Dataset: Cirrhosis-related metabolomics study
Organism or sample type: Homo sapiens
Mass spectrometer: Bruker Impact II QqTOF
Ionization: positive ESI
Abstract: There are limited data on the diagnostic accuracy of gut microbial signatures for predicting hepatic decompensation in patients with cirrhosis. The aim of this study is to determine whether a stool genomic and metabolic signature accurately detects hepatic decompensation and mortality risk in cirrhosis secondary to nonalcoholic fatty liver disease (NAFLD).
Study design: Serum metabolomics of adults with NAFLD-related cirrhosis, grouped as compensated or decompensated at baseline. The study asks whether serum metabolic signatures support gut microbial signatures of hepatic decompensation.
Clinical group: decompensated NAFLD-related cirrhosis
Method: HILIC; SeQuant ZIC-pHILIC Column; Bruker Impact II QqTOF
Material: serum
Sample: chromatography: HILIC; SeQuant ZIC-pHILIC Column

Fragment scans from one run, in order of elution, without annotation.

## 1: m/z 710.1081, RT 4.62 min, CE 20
dominant (over 40%): 89.063, 103.078, 133.090, 147.107

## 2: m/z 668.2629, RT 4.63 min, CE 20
dominant (over 40%): 153.070, 668.254
intermediate (10 to 40%): 89.063, 133.091, 147.106, 459.353, 666.250

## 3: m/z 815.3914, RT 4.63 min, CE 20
dominant (over 40%): 89.063, 103.078, 133.091, 147.106, 153.070, 301.124

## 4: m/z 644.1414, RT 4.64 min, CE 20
dominant (over 40%): 642.161
intermediate (10 to 40%): 89.063, 133.089, 317.118, 529.215, 530.195, 547.224

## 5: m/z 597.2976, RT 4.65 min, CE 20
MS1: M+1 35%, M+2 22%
dominant (over 40%): 464.290, 597.294
intermediate (10 to 40%): 465.293, 482.299, 499.327, 500.311, 517.338
minor (up to 10%): 153.071, 287.145, 299.145, 313.164, 466.290, 483.302, 484.299, 501.320, 518.341, 595.265

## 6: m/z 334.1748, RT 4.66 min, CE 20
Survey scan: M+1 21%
dominant (over 40%): 69.036, 146.068, 147.052, 230.127
intermediate (10 to 40%): 152.110, 170.121, 196.137, 214.150, 231.128, 315.141, 334.173

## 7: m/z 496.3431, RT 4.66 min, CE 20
dominant (over 40%): 104.110, 184.078, 496.348
intermediate (10 to 40%): 427.293
minor (up to 10%): 445.303, 478.335

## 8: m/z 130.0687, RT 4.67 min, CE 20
dominant (over 40%): 86.099, 130.070

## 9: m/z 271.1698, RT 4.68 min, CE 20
dominant (over 40%): 84.047, 130.054

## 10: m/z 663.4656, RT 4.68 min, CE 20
dominant (over 40%): 89.063, 315.140, 461.162, 547.228
intermediate (10 to 40%): 103.079, 133.091, 443.152, 529.220, 647.240

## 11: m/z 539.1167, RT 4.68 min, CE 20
dominant (over 40%): 539.117

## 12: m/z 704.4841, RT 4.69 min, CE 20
dominant (over 40%): 89.062, 133.090, 177.115
intermediate (10 to 40%): 103.079, 147.106, 184.079

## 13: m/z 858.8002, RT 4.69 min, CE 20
dominant (over 40%): 89.063, 103.079, 133.090, 147.105

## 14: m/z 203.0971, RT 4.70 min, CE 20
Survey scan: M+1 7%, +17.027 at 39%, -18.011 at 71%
dominant (over 40%): 149.063

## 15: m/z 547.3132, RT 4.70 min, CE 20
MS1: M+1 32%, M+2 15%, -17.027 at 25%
dominant (over 40%): 414.306, 432.317
intermediate (10 to 40%): 412.290, 415.311, 433.323, 449.343
minor (up to 10%): 512.281, 547.315

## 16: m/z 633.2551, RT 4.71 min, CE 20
dominant (over 40%): 633.263
intermediate (10 to 40%): 299.145, 345.152, 631.250
minor (up to 10%): 301.121, 427.162

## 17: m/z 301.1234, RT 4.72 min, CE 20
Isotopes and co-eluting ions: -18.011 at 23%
dominant (over 40%): 255.119, 299.145, 301.125

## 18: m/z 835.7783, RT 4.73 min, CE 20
dominant (over 40%): 89.063, 103.079, 133.090, 147.107

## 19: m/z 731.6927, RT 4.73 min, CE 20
dominant (over 40%): 89.063, 103.079, 133.090, 153.070
intermediate (10 to 40%): 87.083, 147.106, 191.132, 299.145

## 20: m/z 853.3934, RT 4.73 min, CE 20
dominant (over 40%): 89.062, 133.089, 575.511

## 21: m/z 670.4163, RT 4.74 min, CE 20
dominant (over 40%): 89.063, 133.090, 147.106, 153.071, 165.095, 191.132, 459.353, 668.259

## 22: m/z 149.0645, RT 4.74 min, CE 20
dominant (over 40%): 86.063

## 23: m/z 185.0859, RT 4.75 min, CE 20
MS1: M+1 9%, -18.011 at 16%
dominant (over 40%): 85.032, 93.073, 121.068

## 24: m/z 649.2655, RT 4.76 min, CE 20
dominant (over 40%): 299.143, 301.123, 438.273, 649.257
intermediate (10 to 40%): 89.063, 133.089, 231.116, 317.120, 325.124, 331.135, 514.193, 529.221, 530.200, 547.230, 631.251, 647.242

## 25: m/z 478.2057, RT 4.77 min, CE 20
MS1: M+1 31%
dominant (over 40%): 429.309, 450.210, 478.205

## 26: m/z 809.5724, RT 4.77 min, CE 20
dominant (over 40%): 89.063, 103.079, 133.090, 147.106, 177.118

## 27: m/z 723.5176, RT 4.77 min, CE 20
dominant (over 40%): 89.063, 103.079, 133.090, 147.106

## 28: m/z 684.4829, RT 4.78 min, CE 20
dominant (over 40%): 89.063, 103.079, 133.090, 147.105
intermediate (10 to 40%): 153.070

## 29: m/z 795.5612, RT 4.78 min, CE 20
dominant (over 40%): 89.063, 103.079, 133.090
intermediate (10 to 40%): 147.106

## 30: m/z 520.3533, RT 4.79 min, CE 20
dominant (over 40%): 104.111, 184.078
intermediate (10 to 40%): 465.293

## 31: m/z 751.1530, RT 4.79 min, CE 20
dominant (over 40%): 301.123
intermediate (10 to 40%): 89.063, 103.080, 133.090, 147.106, 302.128
minor (up to 10%): 101.063, 101.100, 191.132, 299.145

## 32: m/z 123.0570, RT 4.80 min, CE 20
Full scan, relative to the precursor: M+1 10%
dominant (over 40%): 80.051, 123.058

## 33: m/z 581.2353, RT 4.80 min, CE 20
dominant (over 40%): 295.112, 299.145
intermediate (10 to 40%): 286.135, 296.117, 297.127, 537.259, 563.235

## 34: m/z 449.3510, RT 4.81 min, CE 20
dominant (over 40%): 414.307
intermediate (10 to 40%): 339.274, 415.311, 432.316
minor (up to 10%): 76.042, 149.137, 158.085, 175.152, 201.169, 215.186, 321.263, 340.276, 416.311, 433.323

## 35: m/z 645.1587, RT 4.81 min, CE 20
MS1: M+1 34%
dominant (over 40%): 643.169, 645.163
intermediate (10 to 40%): 89.062, 299.143, 301.126, 317.120, 325.124, 331.138, 438.274, 529.219, 530.205, 547.227, 642.161

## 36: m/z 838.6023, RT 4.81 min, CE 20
dominant (over 40%): 89.063, 103.079, 133.089

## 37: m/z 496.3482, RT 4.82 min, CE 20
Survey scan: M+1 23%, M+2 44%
dominant (over 40%): 184.078, 496.348
intermediate (10 to 40%): 104.110, 427.294, 445.301
minor (up to 10%): 478.334

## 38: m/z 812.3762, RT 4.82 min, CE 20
dominant (over 40%): 87.048, 87.084, 89.063, 103.079, 133.090, 147.106, 153.069, 177.116

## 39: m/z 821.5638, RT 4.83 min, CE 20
dominant (over 40%): 87.083, 89.063, 103.078, 133.090, 147.106

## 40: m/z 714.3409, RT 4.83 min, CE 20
dominant (over 40%): 89.063, 133.090
intermediate (10 to 40%): 103.080, 147.106, 191.131, 506.342
